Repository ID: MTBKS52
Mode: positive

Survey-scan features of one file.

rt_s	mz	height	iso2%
332	209.120	1.1e1	-
333	515.118	2.3e1	-
333	772.224	1.1e1	-
333	115.964	1.8e1	-
333	712.182	1.6e1	-
333	139.021	1.0e1	-
334	171.994	1.1e1	-
334	715.190	3.0e1	-
335	836.273	1.3e1	-
335	802.236	2.2e1	-
335	511.184	2.1e1	-
335	169.980	1.8e1	-
337	186.959	4.2e1	-
337	497.202	1.4e1	-
338	401.165	1.3e1	-
338	112.018	1.7e1	-
338	431.171	1.0e1	-
339	743.232	1.3e1	-
339	827.284	1.0e1	-
339	126.954	1.1e1	-
340	154.992	1.9e1	-
341	117.934	9.8e0	-
341	158.004	1.6e1	-
342	145.931	1.2e1	-
342	182.988	1.1e1	-
343	567.165	4.9e1	-
343	405.166	1.5e1	-
344	285.171	4.9e1	-
345	712.188	1.7e1	-
345	139.992	1.9e1	-
348	171.994	1.5e1	-
348	412.048	5.0e1	-
348	330.072	2.2e1	-
348	169.977	1.8e1	-
349	331.080	4.4e1	-
349	271.192	1.7e1	-
349	667.207	1.0e1	-
350	635.299	1.8e1	-
351	159.964	1.9e1	-
351	186.960	4.8e1	-
